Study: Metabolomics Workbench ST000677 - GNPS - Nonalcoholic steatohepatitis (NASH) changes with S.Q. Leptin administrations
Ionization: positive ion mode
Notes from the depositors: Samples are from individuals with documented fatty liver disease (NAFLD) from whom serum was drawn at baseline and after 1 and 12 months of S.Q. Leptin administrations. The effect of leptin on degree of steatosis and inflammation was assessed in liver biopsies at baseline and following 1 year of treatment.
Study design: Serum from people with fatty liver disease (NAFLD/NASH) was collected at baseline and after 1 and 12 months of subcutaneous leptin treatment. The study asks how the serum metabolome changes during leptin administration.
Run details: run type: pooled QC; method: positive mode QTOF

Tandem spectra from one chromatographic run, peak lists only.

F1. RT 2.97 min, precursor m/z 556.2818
159.0808:0.130
175.0126:0.034
223.0652:0.034
225.0565:0.022
231.0774:0.029
253.1235:0.024
268.9892:0.021
281.0552:0.028
283.0530:0.046
355.0721:0.043
356.0764:0.042
357.0669:0.122
371.0985:0.079
372.0999:0.052
373.1002:0.190
483.1965:0.089
537.5383:0.023
539.1570:0.044
539.2554:1.000
556.2755:0.183

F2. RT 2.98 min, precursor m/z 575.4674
149.0214:0.074
150.0252:0.017
171.1012:0.013
205.0831:0.035
206.0879:0.041
265.2116:0.015
279.1577:0.150
280.1638:0.108
291.2299:0.016
297.1828:0.019
303.2498:0.012
305.2422:0.016
373.3101:0.016
377.0799:0.017
377.1082:0.018
389.3383:0.034
403.3592:0.028
415.3210:0.012
433.1538:0.066
433.1792:0.017
433.3304:0.040
447.3501:0.013
451.3507:0.012
459.3903:0.020
461.3634:0.021
463.3480:0.018
475.3863:0.026
482.3680:0.011
521.4402:0.047
539.4286:0.021
539.4625:0.052
543.4084:0.012
555.6784:0.014
557.4543:0.400
558.4561:0.013
575.4672:1.000

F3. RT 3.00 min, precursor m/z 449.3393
59.0617:0.260
171.1491:0.024
289.2663:0.013
367.2479:0.009
389.0461:0.019
389.3190:0.027
413.3502:0.015
431.3327:0.020
431.3608:0.020
431.3840:0.031
431.4016:0.041
432.3387:0.010
449.3457:1.000

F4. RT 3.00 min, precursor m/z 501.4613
59.0618:0.216
115.9995:0.012
149.1335:0.007
369.3506:0.226
381.2503:0.033
427.1803:0.023
466.3972:0.012
483.3435:0.062
483.3916:0.050
484.3485:0.037
501.4673:1.000

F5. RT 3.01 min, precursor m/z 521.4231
59.0606:0.016
95.0818:0.011
109.0976:0.012
155.1054:0.027
161.1371:0.015
163.1464:0.015
184.0759:0.053
195.1410:0.012
217.1933:0.021
223.1712:0.017
224.1693:0.013
225.1345:0.013
252.2056:0.046
279.2190:0.024
279.2520:0.019
281.2343:0.010
343.0207:0.027
349.3178:0.065
379.3007:0.051
391.3485:0.035
405.3687:0.044
439.1902:0.018
450.3657:0.012
457.3883:0.019
457.4095:0.019
461.2905:0.038
467.3965:0.022
468.3987:0.037
477.2931:0.019
485.4085:0.122
486.3814:0.013
486.4100:0.026
503.4126:0.277
504.3180:0.039
504.4153:0.216
521.4222:1.000

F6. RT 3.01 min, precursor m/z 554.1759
73.0475:0.020
207.0315:0.060
223.0644:0.248
267.0003:0.146
281.0518:0.168
297.0850:0.052
341.0220:0.034
355.0696:0.635
371.1030:1.000
419.1922:0.023
420.1861:0.036
445.1227:0.028
519.1391:0.061
537.1497:0.089
537.4340:0.035
554.1773:0.301

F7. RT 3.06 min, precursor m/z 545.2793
165.0301:0.032
183.0399:0.116
229.0021:0.287
379.1081:0.122
433.7893:0.020
435.1700:1.000
545.2837:0.515

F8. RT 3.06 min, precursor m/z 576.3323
119.0847:0.264
133.0655:0.067
235.1472:0.024
263.1191:0.024
263.1344:0.052
279.1578:0.058
279.2333:0.029
280.1593:0.045
307.1168:0.055
397.2032:0.117
411.1826:0.082
531.2748:1.000
540.4542:0.039
541.4589:0.021
558.4625:0.149
559.3145:0.022
559.4600:0.040
576.3339:0.638

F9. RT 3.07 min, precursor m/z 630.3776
100.1130:0.230
119.0845:0.128
133.0633:0.099
199.0206:0.053
220.1794:0.037
263.1285:0.066
397.2009:0.211
411.1782:0.063
454.3901:0.027
454.4051:0.040
531.2731:1.000
567.3896:0.030
595.5106:0.068
598.4461:0.091

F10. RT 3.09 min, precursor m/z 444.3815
59.0623:0.308
83.0859:0.016
95.0845:0.009
102.1239:0.007
121.1000:0.014
139.1140:0.008
177.1621:0.016
185.1152:0.018
227.2016:0.011
251.2317:0.015
264.2386:0.012
265.2570:0.012
283.2595:0.020
297.2672:0.008
310.2130:0.013
315.2367:0.008
324.2336:0.009
335.2862:0.013
345.3362:0.013
363.3574:0.034
363.3735:0.021
381.3741:0.101
390.3690:0.009
391.3447:0.021
395.3185:0.021
395.3409:0.007
408.3880:0.029
409.3679:0.076
427.3430:0.010
427.3899:0.058
444.3814:1.000

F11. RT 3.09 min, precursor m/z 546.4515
104.1078:0.006
119.0864:0.008
133.0655:0.006
133.0849:0.005
146.9812:0.006
165.0311:0.007
183.0414:0.024
184.0420:0.010
184.0708:0.006
229.0026:0.079
230.0056:0.014
249.1864:0.010
251.1973:0.005
265.1737:0.009
277.2150:0.010
279.2318:0.011
341.3230:0.010
379.1142:0.022
379.1980:0.010
380.0966:0.008
380.1179:0.015
403.2467:0.012
435.1651:0.079
435.1905:0.021
436.1708:0.232
487.2370:0.007
487.2862:0.092
511.3948:0.005
528.4102:0.005
528.4364:0.019
528.4781:0.019
529.3645:0.020
529.4230:0.038
529.4384:0.030
544.7010:0.016
546.4442:1.000

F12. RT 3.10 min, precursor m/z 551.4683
59.0648:0.020
119.0875:0.033
133.0647:0.024
133.0971:0.020
184.0767:0.017
209.0729:0.015
265.2113:0.018
359.2795:0.034
377.3470:0.020
379.2724:0.073
391.3484:0.020
399.3633:0.020
417.3737:0.026
417.3997:0.021
479.4245:0.017
491.2509:0.034
491.3495:0.023
497.4226:0.017
497.4457:0.066
515.4289:0.116
515.4581:0.064
516.4376:0.039
533.4543:0.732
534.2659:0.024
534.3060:0.049
551.4684:1.000

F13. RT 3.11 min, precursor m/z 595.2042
59.0621:0.080
263.2294:0.048
279.2386:0.043
293.2299:0.031
315.2555:0.028
317.1180:0.289
317.2001:0.040
317.2158:0.029
391.3651:0.025
392.3718:0.047
405.3730:0.038
406.3699:0.041
419.3917:0.046
420.3891:0.055
447.3709:0.049
448.3421:0.025
450.3694:0.047
462.4014:0.023
478.3904:0.035
524.4528:0.071
542.4634:0.137
542.4913:0.062
551.3259:0.025
558.7119:0.025
559.4666:0.240
560.4790:1.000
577.4537:0.021
577.4804:0.242
577.5026:0.142
578.4872:0.672
595.2072:0.358

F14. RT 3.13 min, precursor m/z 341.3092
59.0631:0.392
85.0654:0.036
88.1182:0.060
91.0578:0.037
95.0845:0.050
107.0843:0.053
109.0997:0.040
137.1294:0.030
152.0627:0.095
153.0934:0.032
161.1370:0.033
165.0697:0.116
175.1325:0.034
182.0634:0.078
220.9806:0.038
221.0120:0.038
229.0445:0.078
235.1669:0.089
247.0559:0.273
265.0634:0.084
281.2461:0.213
281.2628:0.043
291.2833:0.066
301.1417:0.089
323.2300:0.877
323.2643:0.162
324.2083:0.093
324.3112:0.070
341.3099:1.000

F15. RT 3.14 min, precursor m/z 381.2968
59.0606:0.006
102.1281:0.193
103.0894:0.016
103.1295:0.090
137.1311:0.006
149.0232:0.028
177.1734:0.010
185.0969:0.007
205.0850:0.010
252.0534:0.019
260.9616:0.029
279.1667:0.030
280.1620:0.006
321.2936:0.013
323.2218:0.057
363.3298:0.050
363.3649:0.014
364.3212:0.018
381.2947:1.000

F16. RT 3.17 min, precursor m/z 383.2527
301.1412:0.159
323.2268:1.000
324.2286:0.023
341.2357:0.046
383.2571:0.646

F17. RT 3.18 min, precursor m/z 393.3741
59.0612:0.023
67.0617:0.025
71.0863:0.026
91.0576:0.022
111.1130:0.032
113.1367:0.047
114.1377:0.049
119.0810:0.058
125.1319:0.043
127.0798:0.034
147.1191:0.046
149.0242:0.517
150.0256:0.451
151.0271:0.258
168.0322:0.069
181.1604:0.021
203.1763:0.022
205.0794:0.055
205.1891:0.022
263.1528:0.062
279.1479:0.115
280.1601:0.077
280.1746:0.026
281.1748:0.051
333.0933:0.042
335.2910:0.056
351.3066:0.086
352.3105:1.000
375.3055:0.030
375.3391:0.030
375.3591:0.118
393.3707:0.344

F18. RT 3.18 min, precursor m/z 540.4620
135.1126:0.022
147.1217:0.031
181.1585:0.023
185.1132:0.029
189.1610:0.044
191.1084:0.038
193.0849:0.030
207.1702:0.054
237.1877:0.026
251.2035:0.109
253.1122:0.048
279.2222:0.043
281.2541:0.021
311.2916:0.049
347.3142:0.064
377.3782:0.033
445.4010:0.045
459.3823:0.027
459.4132:0.223
469.4082:0.102
480.2095:0.047
487.4069:0.258
487.4278:0.184
502.1813:0.029
505.4211:0.895
522.4298:0.083
523.2877:0.039
523.4294:1.000
540.4590:0.581

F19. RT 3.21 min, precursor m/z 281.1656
121.0293:0.040
122.0332:0.033
123.0331:0.025
149.0228:0.578
150.0266:0.847
151.0285:1.000
205.0917:0.049
206.0889:0.116
207.0925:0.195
245.2254:0.035
281.1649:0.288

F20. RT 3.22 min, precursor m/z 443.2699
309.2117:0.579
323.2268:1.000
341.2345:0.023
383.2471:0.293
443.2672:0.769

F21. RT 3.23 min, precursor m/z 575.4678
135.1183:0.008
149.0230:0.055
149.1343:0.005
150.0273:0.015
185.1259:0.006
205.0868:0.023
206.0839:0.013
277.2149:0.016
279.1575:0.061
279.2223:0.008
279.2379:0.008
280.1599:0.046
291.2330:0.006
295.2258:0.006
305.2572:0.006
319.2648:0.007
403.3575:0.010
403.3704:0.012
425.3334:0.005
435.3541:0.005
443.3585:0.011
461.3585:0.013
463.3370:0.006
473.3509:0.008
475.3902:0.011
511.4494:0.011
515.3177:0.009
519.2838:0.008
521.4283:0.024
539.4503:0.048
540.4471:0.008
557.2810:0.006
557.4587:0.178
558.4458:0.022
558.4764:0.014
575.4662:1.000

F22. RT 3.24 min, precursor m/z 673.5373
329.2433:1.000
367.2823:0.203
389.2662:0.060
673.5368:0.708

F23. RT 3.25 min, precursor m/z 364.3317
57.0721:0.035
86.1043:0.026
253.2528:0.073
254.2561:0.049
255.2591:0.152
272.2727:0.022
273.2664:0.040
323.2275:0.434
327.2883:0.070
328.2927:0.048
329.2952:1.000
341.2438:0.041
347.3068:0.653
364.3349:0.160

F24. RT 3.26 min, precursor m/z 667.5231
301.1393:0.008
309.2124:0.121
323.2269:0.091
341.2408:0.005
383.2472:0.026
607.4398:0.005
607.4963:0.101
665.3931:0.012
667.5199:1.000

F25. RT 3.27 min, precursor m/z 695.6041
350.3085:0.030
351.3090:1.000
580.5395:0.185
635.4599:0.137
695.6008:0.460

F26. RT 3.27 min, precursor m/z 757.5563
367.2851:0.040
413.2678:1.000
697.3776:0.042
697.5077:0.046
757.5583:0.500

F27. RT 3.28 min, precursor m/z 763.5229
59.0638:0.007
184.0719:0.035
184.0846:0.008
309.2094:0.129
327.2309:0.005
365.2313:0.006
383.2428:0.023
383.2617:0.018
401.2516:0.060
401.2694:0.074
419.2090:0.071
419.3025:0.012
419.3444:0.009
419.3617:0.018
616.1870:0.041
635.4716:0.038
635.4992:0.037
635.5289:0.038
653.4972:0.088
653.5129:0.046
690.4400:0.008
690.4650:0.077
703.3521:0.096
703.4629:0.048
703.5579:0.032
704.4061:0.008
705.4385:0.016
705.4667:0.008
727.5243:0.072
727.5422:0.083
727.5744:0.036
763.5166:1.000

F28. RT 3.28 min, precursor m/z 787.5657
184.0726:0.159
185.0721:0.026
309.2119:0.169
323.2372:0.020
383.2373:0.148
443.2691:1.000
443.3109:0.142
443.3500:0.225
443.3701:0.048
503.1910:0.182
503.2209:0.042
635.4888:0.029
667.5173:0.139
667.5461:0.105
668.5242:0.029
705.4648:0.050
727.2914:0.020
727.4285:0.031
727.4608:0.087
727.5395:0.433
727.5814:0.031

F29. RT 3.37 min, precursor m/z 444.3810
59.0615:0.423
185.1175:0.012
310.2145:0.018
323.2267:0.031
324.2294:0.093
363.3628:0.015
381.3702:0.032
384.2530:0.025
391.3553:0.009
409.3694:0.044
427.3400:0.013
427.3788:0.040
444.3802:1.000

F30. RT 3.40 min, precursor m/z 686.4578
113.1326:0.020
149.0223:0.213
167.0310:0.046
205.0851:0.061
261.1519:0.031
279.1592:0.336
391.2828:1.000
408.3107:0.038
686.4669:0.128
